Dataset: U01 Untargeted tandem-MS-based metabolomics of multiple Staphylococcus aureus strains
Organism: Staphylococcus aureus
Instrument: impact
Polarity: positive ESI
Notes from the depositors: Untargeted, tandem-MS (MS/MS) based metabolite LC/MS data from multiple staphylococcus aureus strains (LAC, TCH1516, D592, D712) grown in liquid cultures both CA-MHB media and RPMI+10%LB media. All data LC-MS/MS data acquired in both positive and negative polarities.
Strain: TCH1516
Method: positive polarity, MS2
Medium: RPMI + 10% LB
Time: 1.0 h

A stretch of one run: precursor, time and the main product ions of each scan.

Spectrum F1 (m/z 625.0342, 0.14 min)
[289.9426, 1] | [331.9519, 1] | [351.9596, 1] | [393.9713, 3] | [413.9778, 2] | [415.9720, 2] | [455.9846, 2] | [475.9915, 3] | [477.9902, 5] | [478.9923, 1] | [540.0063, 11] | [541.0084, 3] | [558.0183, 4] | [559.0212, 1] | [622.0286, 100] | [623.0314, 34]

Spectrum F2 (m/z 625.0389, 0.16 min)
[289.9445, 2] | [331.9529, 2] | [351.9578, 1] | [393.9701, 3] | [413.9760, 2] | [415.9719, 2] | [455.9866, 2] | [475.9932, 3] | [477.9917, 6] | [478.9895, 1] | [540.0065, 12] | [541.0085, 3] | [558.0152, 5] | [559.0190, 1] | [622.0276, 100] | [623.0299, 37]

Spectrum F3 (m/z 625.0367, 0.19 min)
[289.9429, 1] | [331.9548, 2] | [351.9578, 2] | [393.9701, 3] | [413.9748, 2] | [415.9708, 1] | [455.9878, 3] | [457.9793, 1] | [475.9922, 3] | [477.9905, 5] | [540.0067, 13] | [541.0078, 3] | [558.0175, 4] | [622.0294, 100] | [623.0325, 34]

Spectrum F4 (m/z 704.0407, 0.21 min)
[158.9651, 33] | [177.0630, 8] | [191.0753, 56] | [200.0396, 8] | [207.0518, 10] | [216.9223, 7] | [219.0802, 29] | [226.9492, 100] | [294.8804, 10] | [294.9322, 6] | [300.8948, 8] | [327.0519, 11] | [362.8536, 6] | [362.9252, 21] | [368.8821, 6] | [430.8496, 11] | [452.8580, 8] | [644.0192, 10]

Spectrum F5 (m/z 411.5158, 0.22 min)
[150.0139, 16] | [164.9245, 100] | [177.0226, 10] | [186.9094, 40] | [191.0766, 32] | [200.0373, 7] | [202.0474, 7] | [204.9202, 7] | [216.9208, 7] | [219.0815, 38] | [244.8748, 13] | [246.8690, 8] | [250.9203, 6] | [254.8985, 18] | [288.8584, 44] | [306.8618, 19] | [328.8441, 13] | [364.8286, 6]

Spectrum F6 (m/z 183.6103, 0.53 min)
[83.0619, 11] | [86.0876, 2] | [91.0532, 13] | [93.0450, 12] | [94.0492, 3] | [99.0510, 2] | [108.0534, 2] | [110.0709, 100] | [111.0726, 5] | [119.0476, 6] | [120.0570, 4] | [123.0422, 5] | [126.9671, 2] | [136.0511, 2] | [136.0775, 5] | [156.0777, 2] | [162.1035, 2] | [173.0730, 2]

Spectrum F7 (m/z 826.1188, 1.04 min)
[146.0594, 2] | [188.0701, 33] | [189.0737, 4] | [205.0966, 11] | [206.1000, 1] | [540.0081, 2] | [622.0278, 100] | [623.0316, 13] | [624.0349, 2]

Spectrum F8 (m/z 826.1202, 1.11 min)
[146.0597, 2] | [188.0703, 34] | [189.0728, 5] | [205.0968, 10] | [206.1034, 2] | [540.0149, 1] | [567.2731, 1] | [622.0286, 100] | [623.0321, 14] | [624.0342, 2]

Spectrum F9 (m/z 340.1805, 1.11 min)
[110.0711, 90] | [120.0779, 19] | [130.0506, 28] | [147.0767, 27] | [155.0923, 100] | [220.1198, 15] | [221.1037, 35] | [227.1033, 14] | [244.1283, 20] | [248.1149, 14] | [249.0994, 51] | [260.1109, 23] | [266.1241, 85] | [287.1310, 25] | [288.1088, 74] | [305.1353, 70] | [306.1217, 17] | [323.1455, 67]

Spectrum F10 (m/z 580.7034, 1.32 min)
[129.1016, 19] | [147.0773, 13] | [156.1016, 10] | [185.0592, 11] | [199.0701, 11] | [201.1227, 100] | [202.1256, 13] | [203.1027, 8] | [215.1358, 12] | [227.0654, 10] | [229.1240, 10] | [245.0751, 20] | [254.1138, 10] | [262.1003, 11] | [282.1075, 9] | [369.1802, 8] | [426.1532, 10] | [502.2101, 9]

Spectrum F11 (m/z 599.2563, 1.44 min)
[86.0558, 5] | [162.0948, 5] | [170.0808, 6] | [178.0840, 4] | [188.0916, 12] | [201.1230, 5] | [203.1026, 100] | [204.1066, 20] | [207.1165, 12] | [208.1134, 4] | [249.1210, 17] | [294.0908, 5] | [333.1478, 10] | [369.1794, 5] | [379.1447, 5] | [479.2288, 5] | [558.0160, 5] | [597.2948, 5]

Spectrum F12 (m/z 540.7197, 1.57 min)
[130.0478, 19] | [147.0742, 13] | [156.1022, 9] | [171.0749, 9] | [181.0562, 10] | [199.0727, 15] | [201.1226, 100] | [202.1256, 29] | [203.0996, 9] | [217.0796, 11] | [229.1201, 23] | [245.0751, 20] | [245.1147, 17] | [262.0952, 9] | [274.1002, 9] | [286.1404, 12] | [342.1623, 10] | [343.1156, 9]

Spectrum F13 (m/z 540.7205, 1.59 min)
[98.0226, 8] | [120.0794, 13] | [145.0591, 9] | [147.0741, 14] | [155.1191, 9] | [185.0553, 9] | [189.0874, 11] | [199.0700, 23] | [201.1214, 100] | [202.1254, 14] | [213.0895, 8] | [229.1160, 15] | [245.1105, 19] | [256.0918, 11] | [262.0951, 14] | [286.1011, 8] | [332.1425, 8] | [358.1245, 8]

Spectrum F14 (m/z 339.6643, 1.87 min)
[110.0727, 16] | [134.0741, 8] | [147.0713, 6] | [180.0755, 14] | [189.0779, 10] | [190.0637, 31] | [193.0805, 6] | [216.0982, 7] | [217.0707, 11] | [231.0912, 7] | [235.0820, 100] | [244.1292, 6] | [266.1206, 8] | [287.0743, 8] | [294.1244, 10] | [304.1053, 40] | [305.1202, 8] | [322.1133, 13]

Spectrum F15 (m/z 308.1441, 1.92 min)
[84.0425, 8] | [84.0818, 21] | [102.0536, 10] | [110.0715, 7] | [129.1015, 100] | [130.0476, 15] | [130.1025, 11] | [177.1013, 7] | [195.1103, 18] | [205.0975, 27] | [206.0997, 11] | [209.0896, 9] | [222.1196, 28] | [227.0998, 9] | [240.1328, 38] | [251.1043, 14] | [268.1299, 20] | [286.1388, 27]

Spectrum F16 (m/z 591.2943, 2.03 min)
[110.0717, 39] | [129.1012, 27] | [185.0926, 56] | [187.1095, 27] | [223.1572, 77] | [235.0911, 21] | [251.1487, 57] | [268.0896, 16] | [314.1385, 20] | [332.1487, 100] | [361.2021, 40] | [367.2024, 26] | [376.1899, 24] | [411.7261, 32] | [424.7131, 43] | [425.2457, 16] | [425.7342, 16] | [522.2175, 28]

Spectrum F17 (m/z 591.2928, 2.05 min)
[110.0714, 52] | [157.0956, 15] | [185.0927, 35] | [187.1068, 31] | [223.1564, 56] | [235.0947, 40] | [240.1374, 30] | [251.1481, 54] | [332.1435, 100] | [333.1488, 27] | [361.1967, 15] | [376.1943, 16] | [379.1557, 14] | [424.7141, 25] | [460.7567, 17] | [517.7626, 15] | [522.2158, 29] | [591.2890, 38]

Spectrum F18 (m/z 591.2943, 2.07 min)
[110.0705, 31] | [178.1338, 20] | [185.0915, 23] | [187.1083, 31] | [223.1546, 88] | [235.0919, 34] | [239.1503, 15] | [240.1332, 19] | [251.1487, 44] | [332.1450, 100] | [333.1479, 18] | [361.2009, 21] | [376.1943, 25] | [379.2108, 24] | [411.7275, 20] | [424.7165, 16] | [522.2187, 19] | [591.2902, 38]

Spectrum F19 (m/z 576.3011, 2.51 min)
[110.0708, 13] | [155.0921, 13] | [183.1486, 7] | [217.1180, 87] | [235.1182, 28] | [245.1270, 8] | [249.0975, 11] | [259.1343, 13] | [266.1239, 40] | [314.1699, 100] | [315.1706, 23] | [331.1612, 10] | [363.1766, 40] | [364.1807, 9] | [419.7190, 10] | [428.2159, 10] | [500.2348, 14] | [573.3143, 10]

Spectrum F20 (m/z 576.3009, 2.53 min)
[110.0714, 17] | [155.0924, 14] | [217.1178, 82] | [218.1219, 11] | [226.1197, 8] | [235.1196, 33] | [249.0969, 12] | [259.1339, 10] | [266.1249, 43] | [267.1278, 8] | [314.1699, 100] | [315.1689, 18] | [363.1769, 34] | [364.1789, 7] | [419.7193, 11] | [428.2133, 14] | [500.2372, 15] | [573.3147, 13]

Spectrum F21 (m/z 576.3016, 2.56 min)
[110.0700, 18] | [155.0912, 19] | [195.1126, 7] | [207.1228, 8] | [217.1173, 84] | [218.1204, 9] | [235.1187, 35] | [245.1268, 9] | [249.0974, 12] | [259.1350, 10] | [266.1238, 38] | [314.1696, 100] | [315.1560, 13] | [363.1747, 32] | [405.7212, 11] | [428.2137, 14] | [500.2328, 16] | [573.3104, 14]

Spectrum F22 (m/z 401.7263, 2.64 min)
[84.0800, 33] | [129.1008, 63] | [130.0489, 76] | [136.0742, 82] | [147.0758, 73] | [155.1175, 33] | [181.1328, 61] | [182.1297, 24] | [183.1487, 30] | [200.1381, 24] | [202.1221, 21] | [227.1017, 30] | [233.1286, 59] | [244.1285, 100] | [261.1226, 23] | [281.1953, 39] | [282.1825, 19] | [299.2072, 70]

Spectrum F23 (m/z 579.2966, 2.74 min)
[129.1008, 6] | [155.0926, 10] | [209.0914, 8] | [217.1175, 100] | [218.1219, 9] | [226.1165, 10] | [235.1205, 14] | [243.1451, 5] | [244.1325, 6] | [266.1235, 9] | [314.1704, 24] | [315.1668, 6] | [337.1478, 6] | [354.1725, 11] | [363.1763, 11] | [456.7393, 5] | [469.2050, 10] | [579.3010, 7]

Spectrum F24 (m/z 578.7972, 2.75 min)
[110.0711, 11] | [129.0986, 7] | [155.0918, 9] | [209.0924, 10] | [217.1184, 100] | [218.1204, 20] | [226.1177, 13] | [235.1188, 17] | [243.1440, 10] | [266.1235, 20] | [314.1720, 41] | [315.1578, 10] | [337.1489, 9] | [354.1733, 6] | [363.1784, 15] | [469.2100, 9] | [573.3136, 7] | [578.7965, 15]

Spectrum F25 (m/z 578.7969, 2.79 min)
[110.0722, 7] | [209.0959, 7] | [217.1178, 100] | [218.1241, 13] | [226.1167, 13] | [231.0957, 8] | [235.1182, 17] | [244.1306, 9] | [259.1349, 8] | [266.1243, 11] | [314.1709, 43] | [315.1527, 8] | [315.1709, 10] | [337.1519, 14] | [363.1780, 15] | [429.2138, 10] | [469.2072, 11] | [578.7977, 11]

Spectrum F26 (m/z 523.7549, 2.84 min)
[84.0830, 12] | [110.0709, 33] | [129.1019, 27] | [130.0492, 11] | [133.0608, 28] | [198.1272, 11] | [217.1185, 100] | [218.1228, 9] | [226.1194, 20] | [227.1144, 24] | [231.0962, 13] | [244.0900, 19] | [244.1285, 29] | [314.1678, 20] | [348.1541, 11] | [376.1447, 10] | [394.1569, 15] | [490.2872, 12]

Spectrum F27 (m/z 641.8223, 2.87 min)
[155.0904, 7] | [166.0612, 9] | [217.1190, 68] | [218.1174, 8] | [235.1187, 19] | [252.0765, 7] | [266.1237, 8] | [269.1046, 32] | [314.1708, 100] | [315.1735, 18] | [324.6559, 6] | [363.1792, 19] | [380.1711, 16] | [391.1735, 8] | [397.1652, 30] | [485.2369, 9] | [573.3199, 12] | [641.8149, 11]

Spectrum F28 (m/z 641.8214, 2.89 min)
[166.0606, 7] | [183.1483, 6] | [217.1180, 69] | [235.1220, 18] | [252.0764, 6] | [266.1263, 15] | [269.1059, 28] | [294.1187, 6] | [302.1495, 10] | [314.1713, 100] | [315.1718, 16] | [363.1762, 19] | [380.1695, 20] | [380.6764, 15] | [397.1636, 34] | [485.2404, 8] | [573.3135, 8] | [631.2770, 10]

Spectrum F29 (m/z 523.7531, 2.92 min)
[110.0710, 58] | [129.1013, 36] | [133.0635, 9] | [201.1218, 13] | [209.0991, 10] | [213.1214, 11] | [217.1170, 100] | [218.1203, 9] | [226.1194, 9] | [227.1121, 50] | [228.1223, 8] | [244.0951, 21] | [244.1276, 15] | [245.1138, 30] | [259.0977, 8] | [314.1693, 10] | [359.1233, 13] | [436.1731, 7]

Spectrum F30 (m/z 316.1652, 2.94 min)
[112.0865, 13] | [140.0823, 5] | [141.1025, 7] | [157.1079, 7] | [175.1183, 3] | [183.1238, 25] | [185.0910, 4] | [195.0762, 9] | [200.1505, 29] | [212.1038, 5] | [213.0871, 24] | [214.0895, 4] | [227.1133, 13] | [229.1553, 4] | [255.1089, 12] | [272.1350, 100] | [273.1387, 17] | [298.1502, 3]

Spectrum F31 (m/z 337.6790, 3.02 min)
[110.0714, 16] | [115.0861, 7] | [130.0487, 41] | [136.0756, 36] | [137.0786, 5] | [143.1177, 49] | [144.1197, 5] | [147.0763, 63] | [148.0790, 4] | [171.1120, 6] | [227.1023, 35] | [228.1060, 5] | [233.1277, 65] | [234.1312, 10] | [244.1288, 100] | [244.1659, 6] | [245.1328, 13] | [261.1224, 15]

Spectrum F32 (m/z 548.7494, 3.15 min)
[84.0426, 10] | [101.0706, 17] | [129.0650, 12] | [195.0752, 23] | [213.0876, 20] | [226.0815, 14] | [229.1542, 100] | [230.1580, 13] | [240.0946, 17] | [241.0812, 40] | [243.1084, 16] | [244.0901, 17] | [244.1270, 12] | [337.1156, 11] | [351.1323, 12] | [369.1412, 25] | [438.1606, 11] | [483.1809, 13]

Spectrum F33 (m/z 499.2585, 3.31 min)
[110.0705, 19] | [155.0928, 13] | [181.0973, 11] | [191.0813, 24] | [209.0933, 9] | [217.1183, 94] | [218.1201, 9] | [266.1252, 25] | [302.1612, 10] | [314.1711, 57] | [318.1548, 12] | [346.1523, 72] | [347.1547, 13] | [363.1772, 60] | [364.1790, 11] | [446.2133, 37] | [474.2089, 100] | [475.2135, 26]

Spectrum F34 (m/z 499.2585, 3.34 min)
[110.0706, 21] | [129.1019, 13] | [155.0921, 10] | [191.0810, 31] | [199.1072, 11] | [209.0915, 11] | [217.1188, 98] | [266.1273, 16] | [314.1691, 41] | [318.1573, 13] | [346.1501, 63] | [347.1516, 15] | [363.1764, 66] | [364.1768, 10] | [387.2025, 11] | [446.2125, 33] | [474.2082, 100] | [475.2095, 22]

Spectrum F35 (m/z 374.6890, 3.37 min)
[84.0788, 4] | [104.0521, 7] | [120.0800, 11] | [122.0584, 8] | [129.1016, 12] | [130.0842, 16] | [140.0688, 8] | [147.1118, 26] | [167.0804, 74] | [168.0830, 7] | [185.0908, 41] | [217.1331, 33] | [218.1355, 5] | [226.1547, 16] | [233.0951, 14] | [244.1648, 100] | [245.1286, 9] | [245.1674, 11]

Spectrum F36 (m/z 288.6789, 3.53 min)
[83.0591, 3] | [93.0440, 4] | [95.0601, 3] | [110.0709, 100] | [111.0751, 5] | [116.0703, 15] | [117.0734, 2] | [138.0667, 4] | [161.1066, 2] | [178.1342, 59] | [179.1366, 11] | [181.1077, 3] | [206.1283, 6] | [218.1300, 2] | [223.1555, 47] | [224.1559, 5] | [251.1506, 19] | [252.1519, 5]

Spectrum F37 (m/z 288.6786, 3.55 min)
[83.0596, 3] | [93.0455, 2] | [95.0608, 5] | [110.0707, 100] | [111.0737, 7] | [116.0702, 20] | [138.0672, 4] | [155.0909, 2] | [166.0596, 2] | [178.1335, 57] | [179.1373, 7] | [206.1265, 4] | [207.1278, 1] | [223.1547, 48] | [224.1564, 6] | [233.1400, 2] | [251.1505, 14] | [252.1561, 3]

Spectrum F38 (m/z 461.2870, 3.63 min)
[110.0704, 45] | [157.0960, 53] | [169.1327, 18] | [178.1329, 26] | [183.1492, 14] | [197.1277, 17] | [205.1014, 15] | [211.1447, 11] | [223.1557, 78] | [229.1547, 100] | [230.1591, 19] | [251.1510, 54] | [263.1392, 78] | [264.1388, 11] | [348.1918, 11] | [360.1909, 38] | [361.1916, 12] | [461.2813, 11]

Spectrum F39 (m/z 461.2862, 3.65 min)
[110.0712, 37] | [126.0545, 9] | [157.0972, 9] | [169.1353, 15] | [178.1342, 13] | [183.1504, 13] | [197.0935, 6] | [197.1263, 10] | [205.1010, 6] | [223.1551, 48] | [224.1585, 9] | [229.1546, 37] | [251.1492, 35] | [263.1375, 100] | [264.1367, 12] | [348.1907, 11] | [360.1907, 49] | [361.1945, 26]

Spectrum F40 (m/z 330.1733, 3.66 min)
[103.0530, 9] | [110.0704, 21] | [116.0731, 8] | [120.0806, 58] | [130.0568, 8] | [141.1013, 29] | [143.1172, 41] | [148.0620, 11] | [169.0983, 20] | [171.1140, 28] | [208.0726, 17] | [217.1329, 100] | [218.1360, 18] | [225.0976, 24] | [227.1068, 18] | [245.1139, 65] | [246.1238, 13] | [268.1675, 11]

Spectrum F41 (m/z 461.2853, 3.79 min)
[102.0564, 9] | [126.0554, 17] | [169.1331, 28] | [183.1480, 16] | [197.1299, 10] | [201.1217, 10] | [215.1383, 28] | [217.1284, 13] | [223.1528, 9] | [229.1525, 29] | [245.1304, 10] | [263.1397, 100] | [264.1414, 24] | [348.1883, 16] | [360.1913, 68] | [361.1939, 28] | [362.1873, 8] | [374.1392, 9]

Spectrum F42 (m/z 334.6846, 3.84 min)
[86.0963, 7] | [125.0699, 22] | [139.0853, 8] | [141.1019, 18] | [156.1011, 50] | [157.1055, 8] | [167.0815, 51] | [183.1481, 9] | [184.1070, 25] | [195.0763, 19] | [201.1229, 100] | [202.1254, 9] | [212.1021, 36] | [213.1018, 9] | [229.1541, 39] | [230.1597, 9] | [239.1382, 17] | [309.1455, 26]

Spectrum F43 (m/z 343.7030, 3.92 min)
[112.0871, 36] | [127.0860, 25] | [140.0797, 8] | [152.0825, 10] | [154.0971, 20] | [155.0816, 32] | [157.1065, 8] | [169.1082, 66] | [186.1323, 39] | [197.1045, 46] | [214.1296, 100] | [215.1349, 14] | [217.1332, 25] | [225.1011, 8] | [229.1535, 28] | [274.1544, 10] | [310.1979, 11] | [311.1805, 20]

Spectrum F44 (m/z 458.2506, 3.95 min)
[120.0789, 19] | [166.0855, 20] | [169.1332, 28] | [197.1263, 20] | [205.0951, 13] | [211.1106, 18] | [212.1035, 14] | [215.1385, 28] | [226.1143, 14] | [229.1523, 16] | [244.1676, 29] | [263.1372, 100] | [264.1408, 22] | [348.1837, 17] | [360.1906, 81] | [364.2216, 31] | [430.2530, 28] | [431.2602, 14]

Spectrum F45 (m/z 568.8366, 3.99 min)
[115.0857, 4] | [129.1018, 6] | [133.0600, 6] | [197.1266, 3] | [198.1229, 9] | [213.0873, 19] | [226.1183, 42] | [227.1212, 6] | [230.1139, 100] | [231.1164, 12] | [243.1357, 5] | [339.2027, 23] | [340.2046, 4] | [371.1908, 3] | [440.2514, 4] | [468.2472, 34] | [469.2499, 9] | [553.3382, 5]

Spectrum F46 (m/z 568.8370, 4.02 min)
[115.0861, 5] | [129.1022, 7] | [133.0606, 5] | [198.1239, 7] | [213.0870, 19] | [226.1187, 41] | [227.1214, 5] | [230.1130, 100] | [231.1158, 10] | [243.1375, 5] | [339.2019, 22] | [340.2059, 4] | [356.2191, 3] | [440.2515, 5] | [468.2451, 33] | [469.2495, 9] | [553.3350, 4] | [567.3152, 4]

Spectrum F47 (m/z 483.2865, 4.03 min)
[155.0814, 6] | [167.1169, 9] | [183.1483, 28] | [184.1511, 6] | [195.1136, 8] | [199.1043, 7] | [211.1426, 19] | [215.1391, 100] | [216.1426, 15] | [230.1134, 7] | [294.1851, 8] | [308.1951, 28] | [312.1950, 10] | [313.1519, 6] | [391.2357, 11] | [409.2453, 12] | [421.2734, 6] | [426.2713, 11]

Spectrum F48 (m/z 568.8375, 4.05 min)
[129.1013, 6] | [133.0619, 5] | [183.1493, 4] | [186.1242, 5] | [198.1244, 7] | [213.0872, 20] | [226.1192, 40] | [227.1207, 6] | [230.1134, 100] | [231.1170, 11] | [242.1517, 3] | [243.1352, 7] | [284.1230, 4] | [339.2023, 20] | [340.2036, 4] | [468.2452, 35] | [469.2494, 9] | [553.3336, 5]

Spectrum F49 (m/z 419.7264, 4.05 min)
[120.0804, 11] | [127.0866, 18] | [133.0611, 13] | [155.0814, 100] | [156.0856, 9] | [183.1487, 70] | [213.0866, 40] | [217.1334, 63] | [218.1373, 14] | [230.1126, 93] | [231.1168, 13] | [240.1701, 25] | [245.1279, 36] | [252.1328, 41] | [337.2215, 53] | [338.2258, 10] | [365.2169, 19] | [399.2031, 25]

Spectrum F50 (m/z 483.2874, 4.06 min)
[126.0555, 6] | [169.1363, 8] | [183.1492, 31] | [184.1511, 7] | [211.1444, 29] | [215.1386, 100] | [216.1421, 13] | [230.1158, 8] | [268.1674, 8] | [284.1204, 5] | [294.1804, 10] | [308.1944, 23] | [312.1912, 9] | [343.1973, 5] | [391.2326, 18] | [409.2440, 18] | [426.2713, 10] | [440.2482, 6]

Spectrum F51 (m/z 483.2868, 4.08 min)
[155.0802, 9] | [167.0839, 6] | [169.1320, 6] | [183.1503, 26] | [184.1505, 6] | [195.1121, 16] | [197.1264, 6] | [211.1444, 31] | [215.1393, 100] | [216.1426, 14] | [230.1138, 7] | [294.1816, 17] | [308.1967, 17] | [312.1901, 13] | [365.2162, 6] | [391.2345, 16] | [409.2456, 12] | [426.2697, 8]

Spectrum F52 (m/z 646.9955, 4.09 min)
[120.0804, 19] | [195.1118, 27] | [226.1182, 23] | [235.1167, 25] | [266.1258, 30] | [278.1480, 29] | [296.1606, 22] | [323.1724, 27] | [331.1606, 35] | [363.1761, 26] | [395.2278, 22] | [419.7200, 27] | [428.2152, 100] | [429.2174, 15] | [558.2866, 17] | [616.8369, 23] | [617.3315, 15] | [628.2978, 29]

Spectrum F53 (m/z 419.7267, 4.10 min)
[120.0815, 18] | [127.0857, 14] | [155.0814, 91] | [156.0834, 9] | [183.1492, 71] | [184.1511, 9] | [213.0862, 37] | [217.1327, 81] | [218.1350, 14] | [230.1132, 100] | [231.1193, 12] | [240.1708, 22] | [245.1281, 43] | [252.1346, 40] | [302.1488, 11] | [337.2232, 44] | [365.2207, 15] | [399.2028, 22]

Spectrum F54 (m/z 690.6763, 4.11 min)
[120.0804, 20] | [195.1125, 18] | [226.1196, 36] | [269.1071, 33] | [278.1503, 25] | [296.1618, 16] | [314.1328, 16] | [323.1728, 24] | [331.1629, 46] | [380.1738, 19] | [395.2322, 16] | [397.1637, 25] | [428.2156, 100] | [429.2167, 25] | [485.2418, 22] | [673.3476, 22] | [674.3434, 15] | [682.3487, 19]

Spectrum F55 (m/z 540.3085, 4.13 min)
[86.0963, 7] | [141.1009, 10] | [155.1167, 13] | [183.1126, 14] | [183.1486, 10] | [195.1128, 10] | [200.1392, 68] | [201.1416, 9] | [211.1436, 11] | [215.1391, 100] | [216.1424, 10] | [228.1362, 8] | [230.1142, 6] | [308.1956, 15] | [312.1904, 6] | [391.2345, 11] | [409.2436, 15] | [537.3048, 16]

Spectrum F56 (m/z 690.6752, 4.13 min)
[120.0805, 20] | [195.1124, 20] | [226.1192, 24] | [235.1184, 16] | [269.1068, 27] | [278.1498, 21] | [296.1596, 19] | [314.1324, 16] | [323.1713, 24] | [331.1620, 33] | [380.1703, 21] | [395.2271, 18] | [397.1665, 29] | [428.2135, 100] | [429.2142, 28] | [485.2410, 15] | [673.3422, 23] | [682.3527, 19]

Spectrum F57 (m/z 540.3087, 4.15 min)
[86.0973, 7] | [141.1021, 12] | [155.1170, 20] | [167.1178, 7] | [183.1124, 16] | [183.1481, 15] | [195.1126, 9] | [200.1391, 87] | [201.1425, 8] | [211.1449, 16] | [215.1395, 100] | [216.1407, 13] | [228.1342, 10] | [308.1971, 20] | [391.2328, 14] | [409.2441, 18] | [426.2697, 9] | [537.3029, 14]

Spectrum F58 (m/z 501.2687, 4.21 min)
[127.0864, 24] | [136.0745, 82] | [137.0778, 9] | [155.0807, 22] | [169.1327, 51] | [170.1368, 8] | [181.0963, 41] | [197.1280, 33] | [215.1382, 100] | [216.1419, 15] | [227.1014, 8] | [230.1139, 11] | [258.1093, 11] | [272.1610, 29] | [275.1036, 12] | [292.1278, 49] | [310.2102, 10] | [421.1721, 20]

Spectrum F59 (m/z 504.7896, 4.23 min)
[115.0856, 9] | [133.0597, 9] | [136.0778, 9] | [169.1311, 11] | [197.1273, 17] | [198.1256, 11] | [213.0868, 30] | [215.1371, 16] | [226.1181, 73] | [227.1210, 10] | [230.1125, 100] | [231.1138, 10] | [243.1355, 9] | [307.1720, 9] | [325.1858, 16] | [339.2018, 29] | [438.2725, 15] | [468.2451, 35]

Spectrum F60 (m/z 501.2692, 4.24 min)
[127.0854, 15] | [136.0756, 52] | [155.0825, 37] | [169.1343, 32] | [181.0945, 40] | [197.1282, 58] | [198.1216, 18] | [213.0885, 39] | [215.1390, 75] | [226.1180, 68] | [230.1134, 100] | [243.1358, 17] | [292.1276, 38] | [325.1883, 27] | [339.2012, 47] | [421.1697, 19] | [438.2679, 16] | [468.2431, 40]
